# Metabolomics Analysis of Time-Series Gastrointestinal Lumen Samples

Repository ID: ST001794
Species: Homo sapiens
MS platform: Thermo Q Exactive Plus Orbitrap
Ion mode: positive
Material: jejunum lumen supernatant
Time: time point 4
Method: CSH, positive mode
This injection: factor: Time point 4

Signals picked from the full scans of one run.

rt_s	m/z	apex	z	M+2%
211	121.0288	7.6e5	-	-
211	209.0814	4.3e5	-	-
211	261.1496	4.3e5	-	-
211	819.5203	3.9e5	-	-
211	615.3889	3.5e5	-	-
211	191.0710	2.6e5	-	-
211	779.5627	1.6e5	-	-
211	449.3387	6.8e5	1	-
211	135.1020	6.5e5	-	-
211	637.3713	3.5e5	1	-
212	214.1460	6.2e5	-	-
212	214.0713	3.0e5	-	-
212	138.0918	1.2e5	-	-
212	125.9867	1.1e5	-	-
213	444.4063	3.1e5	-	-
213	409.2732	2.8e5	-	-
213	626.3505	1.3e5	-	-
213	159.0270	1.2e5	-	-
214	447.4324	6.5e5	1	-
214	405.3855	6.1e5	1	-
214	461.4482	4.1e5	1	-
214	441.3355	2.9e5	-	-
214	658.4446	2.4e5	-	-
214	196.1809	1.7e5	-	-
214	138.1282	1.4e5	-	-
214	158.0356	1.2e5	-	-
215	395.3147	2.6e5	-	-
215	540.8913	1.8e5	-	-
215	153.1391	1.6e5	-	-
215	196.1788	1.3e5	-	-
215	598.8498	1.0e5	-	-
216	142.0043	3.6e5	-	-
216	478.1800	1.7e5	-	-
216	580.4356	1.3e5	-	-
216	472.9038	1.7e5	-	-
217	490.4271	2.2e5	1	-
217	398.8987	1.1e5	-	-
217	220.0518	1.3e5	-	-
218	214.0322	6.8e5	-	-
218	214.0679	1.7e5	-	-
218	214.1165	1.3e5	-	-
218	135.1021	5.5e5	-	-
218	252.0467	1.3e5	-	-
218	466.8866	1.4e5	-	-
218	381.2992	1.2e5	-	-
219	436.3293	3.5e5	-	-
219	449.3246	2.5e5	-	-
219	346.8822	1.3e5	-	-
219	538.3886	1.1e5	-	-
219	141.1391	1.1e5	-	-
220	288.9231	5.2e5	-	-
220	420.8865	2.2e5	-	-
220	278.8944	1.7e5	-	-
220	214.1130	1.6e5	-	-
220	488.8743	1.4e5	-	-
220	214.0628	1.2e5	-	-
221	534.8745	1.3e5	-	-
221	407.3511	6.9e5	1	-
221	198.1775	2.7e5	-	-
221	987.6932	1.6e5	1	-
221	211.1944	1.2e5	-	-
221	159.0272	1.2e5	-	-
222	597.4150	6.9e5	1	-
222	430.4270	4.9e5	1	-
222	225.2101	1.6e5	-	-
222	524.8456	1.0e5	-	-
222	196.1789	1.1e5	-	-
222	218.1521	1.0e5	-	-
223	214.1493	6.2e5	-	-
223	312.3273	2.5e5	-	-
223	217.1057	1.3e5	-	-
223	624.4496	2.5e5	1	-
223	352.8990	2.3e5	-	-
223	214.9576	1.4e5	-	-
223	258.1507	1.1e5	-	-
224	213.2285	1.4e5	-	-
224	125.1078	3.1e5	-	-
224	315.2113	1.1e5	-	-
225	476.3306	7.7e5	1	-
225	560.4248	6.7e5	1	-
225	236.1685	5.5e5	-	-
225	489.3146	3.6e5	-	-
225	534.3727	2.9e5	1	-
225	590.4355	2.8e5	-	-
225	576.4196	2.8e5	-	-
225	350.2555	2.2e5	-	-
225	577.4233	1.8e5	-	-
225	506.3411	1.6e5	-	-
225	734.5375	1.4e5	-	-
225	712.5534	1.3e5	-	-
225	294.2441	1.1e5	-	-
225	334.2368	1.1e5	-	-
225	546.4092	7.6e5	1	-
225	393.2913	6.5e5	1	-
225	382.3806	5.1e5	1	-
225	459.3038	5.1e5	-	-
225	320.2573	2.7e5	-	-
225	140.0687	2.6e5	-	-
225	376.2991	2.1e5	-	-
225	336.2522	1.7e5	-	-
225	391.2561	1.3e5	-	-
225	218.0852	1.2e5	-	-
225	459.2021	1.2e5	-	-
225	228.1970	1.1e5	-	-
226	425.4482	3.4e5	1	-
226	439.4638	2.9e5	-	-
226	702.2157	2.6e5	1	57
226	727.5646	2.2e5	-	-
226	321.3166	1.8e5	-	-
226	341.3176	1.7e5	-	-
226	359.3282	1.6e5	-	-
226	396.3965	1.2e5	-	-
226	214.0677	1.7e5	-	-
226	214.1167	1.5e5	-	-
226	214.0611	1.2e5	-	-
226	164.9307	1.2e5	-	-
227	215.1058	1.1e5	-	-
227	158.1910	1.1e5	-	-
228	750.6036	1.7e5	-	-
228	214.0334	6.8e5	-	-
228	419.3510	5.1e5	1	-
228	442.4271	4.9e5	-	-
228	319.3372	1.9e5	-	-
228	214.1128	1.5e5	-	-
229	135.1021	6.4e5	1	-
229	472.9038	2.0e5	-	-
230	803.5468	5.5e5	1	13
230	214.0367	3.5e5	-	-
231	992.7441	2.2e5	1	-
231	196.1809	1.7e5	-	-
231	198.1967	1.2e5	-	-
231	196.2206	1.1e5	-	-
231	710.5377	3.2e5	1	-
231	466.8868	1.4e5	-	-
231	727.5651	1.2e5	-	-
232	997.6994	2.0e5	1	-
232	214.0679	1.7e5	-	-
232	232.1150	1.0e5	-	-
232	585.4149	3.8e5	1	-
232	740.5252	2.5e5	1	-
232	592.4728	1.7e5	-	-
233	603.4671	2.1e5	-	-
233	589.4517	2.1e5	-	-
233	502.3465	2.6e5	1	-
233	547.4044	1.7e5	-	-
233	159.0272	1.3e5	-	-
234	258.0985	1.9e5	-	-
234	1011.6203	1.1e5	1	-
234	214.1469	6.2e5	1	-
234	420.3204	2.7e5	-	-
234	831.5777	1.1e5	-	-
235	214.0315	6.0e5	-	-
235	442.3026	2.7e5	-	-
235	597.4151	2.6e5	1	-
236	460.3650	2.8e5	-	-
236	436.3293	2.1e5	-	-
236	753.5807	2.1e5	1	-
236	488.3963	2.0e5	-	-
236	465.3206	1.5e5	-	-
236	520.4382	3.0e5	1	-
237	457.2729	1.3e5	-	-
237	135.1020	5.8e5	-	-
237	506.4225	4.1e5	1	-
237	540.8913	1.7e5	-	-
237	534.8744	1.3e5	-	-
238	142.0043	3.3e5	-	-
238	214.0645	1.1e5	-	-
238	294.9401	2.4e5	-	-
238	746.5410	1.5e5	-	-
238	608.8792	1.4e5	-	-
238	466.3003	1.0e5	-	-
239	763.5676	1.2e5	-	-
239	164.9307	1.1e5	-	-
239	198.1964	1.4e5	-	-
240	135.1020	6.2e5	-	-
240	142.0042	3.3e5	-	-
240	937.5823	1.7e5	1	-
240	252.0467	1.4e5	-	-
241	488.8742	1.7e5	-	-
241	962.6758	3.2e5	1	25
241	456.4425	1.1e5	-	-
242	196.1810	1.9e5	-	-
242	736.5536	2.8e5	-	-
242	753.5796	1.3e5	1	-
242	433.3668	1.1e5	-	-
243	214.1129	1.8e5	-	-
243	142.0043	3.3e5	-	-
244	214.1491	6.5e5	-	-
244	729.5804	6.3e5	1	13
244	436.3292	1.7e5	-	-
244	737.5566	1.6e5	1	-
244	734.5349	1.2e5	-	-
244	122.0968	1.2e5	-	-
244	158.1909	1.1e5	-	-
244	414.3023	1.1e5	-	-
245	196.1619	1.3e5	-	-
245	475.4639	7.9e5	1	-
245	594.4750	7.6e5	1	-
245	397.3841	7.3e5	1	4
245	1175.8725	6.7e5	1	27
245	667.4183	5.9e5	1	8
245	433.4167	5.8e5	1	-
245	489.4796	4.9e5	1	-
245	615.4042	2.6e5	1	-
245	359.3282	1.3e5	-	-
245	735.4053	1.1e5	-	-
245	210.0592	1.1e5	-	-
245	990.7122	1.1e5	-	-
246	369.3525	1.2e5	-	-
246	716.5698	1.1e5	-	-
246	481.3783	3.5e5	1	-
246	504.4540	1.6e5	-	-
247	989.7092	1.8e5	-	-
247	180.1025	1.6e5	-	-
247	552.1989	1.2e5	-	-
247	140.0687	1.1e5	-	-
247	459.3960	1.0e5	-	-
247	398.8990	1.2e5	-	-
247	499.4274	1.2e5	-	-
247	367.3777	1.1e5	-	-
247	214.1061	4.3e5	-	-
248	135.1020	6.0e5	-	-
248	214.1163	1.4e5	-	-
249	608.4675	2.0e5	1	-
249	716.5251	1.6e5	1	-
249	239.2256	1.2e5	-	-
249	484.4741	1.1e5	-	-
249	214.0341	6.6e5	1	-
249	604.4512	5.6e5	1	-
249	318.2417	2.1e5	-	-
249	539.3283	1.1e5	-	-
250	517.3460	5.5e5	1	-
250	618.4671	4.3e5	1	-
250	562.4046	4.1e5	1	-
250	173.0791	1.1e5	-	-
250	139.1235	6.2e5	-	-
250	729.5804	3.9e5	1	-
250	694.5432	2.0e5	1	-
250	196.1619	1.6e5	-	-
250	213.2283	1.5e5	-	-
250	346.8821	1.3e5	-	-
250	442.3026	1.1e5	-	-
251	220.9351	2.9e5	-	-
251	734.5353	2.4e5	1	-
251	430.2450	1.8e5	-	-
251	756.5172	1.7e5	1	-
252	140.0687	1.3e5	-	-
252	196.1209	1.1e5	-	-
253	214.0308	5.1e5	-	-
253	214.1449	5.0e5	-	-
253	776.2346	1.8e5	1	48
253	710.5203	2.9e5	1	-
253	742.5410	2.2e5	1	-
253	688.5378	1.8e5	1	-
253	566.4205	1.1e5	-	-
253	697.5272	1.0e5	-	-
253	187.0582	2.3e5	-	-
254	424.8982	1.7e5	-	-
255	466.8868	1.5e5	-	-
255	164.9307	1.2e5	-	-
255	258.1506	1.2e5	-	-
256	135.1020	5.4e5	-	-
256	278.8944	2.2e5	-	-
256	414.8699	1.3e5	-	-
256	598.8496	1.0e5	-	-
256	430.9153	4.5e5	-	-
256	488.8743	1.5e5	-	-
256	410.8576	1.1e5	-	-
256	142.1595	1.1e5	-	-
257	180.1601	1.5e5	-	-
257	252.0467	1.5e5	-	-
257	804.5494	1.4e5	-	-
258	540.8913	1.9e5	-	-
258	211.1943	1.3e5	-	-
258	135.1020	5.5e5	-	-
258	608.8785	1.2e5	-	-
259	678.5093	1.9e5	1	-
259	340.3589	1.4e5	-	-
259	869.6515	5.0e5	1	-
259	701.5622	4.5e5	1	-
259	366.3744	4.3e5	1	-
259	741.2944	1.3e5	-	-
259	416.3750	1.1e5	-	-
260	496.3500	3.5e5	-	-
260	615.3478	3.4e5	1	-
260	751.3228	1.3e5	-	-
260	298.2751	1.3e5	-	-
260	214.1460	6.5e5	1	-
260	214.0374	2.3e5	-	-
260	350.2553	1.9e5	-	-
260	450.3595	1.3e5	-	-
260	198.2372	1.1e5	-	-
260	196.2212	1.1e5	-	-
261	457.3905	7.3e5	1	-
261	135.1020	6.7e5	-	-
261	530.4796	3.8e5	1	-
261	537.3314	3.1e5	1	45
261	609.3308	1.5e5	-	-
261	710.4930	1.5e5	-	-
261	497.3459	1.1e5	-	-
261	472.4741	2.0e5	-	-
261	732.5651	1.6e5	1	-
262	198.1774	2.6e5	-	-
262	754.5459	1.7e5	-	-
262	213.2284	1.5e5	-	-
262	436.3292	1.5e5	-	-
262	214.9578	1.4e5	-	-
262	158.0351	1.1e5	-	-
262	196.1201	1.1e5	-	-
262	359.3279	1.1e5	-	-
262	232.1151	1.0e5	-	-
264	472.4378	3.8e5	1	-
264	427.3796	3.3e5	-	-
264	444.4063	2.9e5	-	-
264	469.3669	1.1e5	-	-
264	159.0271	1.1e5	-	-
264	449.3614	3.6e5	-	-
264	442.3557	3.0e5	-	-
264	514.4850	1.3e5	-	-
265	390.3380	6.1e5	1	-
265	435.3960	3.4e5	-	-
265	518.4586	1.8e5	1	-
265	532.4747	1.8e5	1	-
265	431.3535	6.3e5	1	-
265	214.1495	5.7e5	-	-
265	476.4117	1.5e5	-	-
265	453.3355	1.2e5	-	-
265	575.5055	4.7e5	1	-
265	852.5635	4.2e5	1	-
265	857.5184	2.6e5	1	-
265	835.5362	2.1e5	1	-
265	704.5251	2.0e5	1	-
265	879.4992	1.3e5	1	-
266	198.1774	2.3e5	-	-
266	214.1128	1.6e5	-	-
266	449.3980	1.3e5	-	-
266	214.0335	6.6e5	-	-
266	772.5515	3.7e5	1	-
266	173.0791	1.4e5	-	-
267	808.5723	2.0e5	1	23
267	731.5961	1.7e5	1	-
267	138.1282	1.4e5	-	-
267	548.4692	2.1e5	-	-
267	214.0678	1.8e5	-	-
267	485.3046	1.4e5	-	-
268	447.3484	7.5e5	1	-
268	469.3306	7.1e5	1	-
268	534.4536	3.2e5	1	-
268	441.3356	2.1e5	1	-
268	457.3095	1.4e5	-	-
268	405.3354	1.4e5	-	-
268	211.1942	1.3e5	-	-
268	217.1056	1.5e5	-	-
268	237.0772	1.4e5	-	-
269	803.5465	2.9e5	1	-
269	466.8867	1.6e5	-	-
269	534.8742	1.5e5	-	-
269	774.5660	1.0e5	-	-
270	429.2416	6.6e5	1	-
270	462.1483	4.2e5	1	29
270	352.8989	2.7e5	-	-
270	283.2756	2.4e5	-	-
270	472.9038	2.1e5	-	-
270	159.0271	1.2e5	-	-
270	186.2225	1.1e5	-	-
270	214.1464	6.5e5	1	-
270	318.2416	2.1e5	-	-
270	258.1507	1.1e5	-	-
270	524.8453	1.1e5	-	-
271	689.5616	4.4e5	1	-
271	158.9647	2.4e5	-	-
271	198.1966	1.2e5	-	-
271	718.5404	1.2e5	-	-
271	688.5528	1.1e5	-	-
271	187.0623	3.1e5	-	-
271	198.1774	2.7e5	-	-
272	135.1020	6.7e5	-	-
273	730.5409	3.9e5	1	9
273	696.5432	2.9e5	1	-
273	494.4129	1.5e5	-	-
273	721.5878	1.4e5	-	-
273	570.5493	1.2e5	-	-
273	214.0645	1.2e5	-	-
274	214.0596	1.4e5	-	-
274	808.5737	3.4e5	1	-
274	198.1961	1.4e5	-	-
274	140.0687	1.2e5	-	-
275	415.2739	1.9e5	-	-
275	214.0679	1.8e5	-	-
275	214.1095	3.1e5	-	-
275	618.5146	2.3e5	1	-
275	424.8982	1.7e5	-	-
275	158.0353	1.2e5	-	-
275	731.5955	1.1e5	-	-
275	576.4677	2.6e5	1	-
276	553.3918	6.9e5	1	-
276	531.4098	6.1e5	1	-
276	214.1497	5.9e5	-	-
276	214.0298	4.4e5	-	-
276	632.5305	2.0e5	1	-
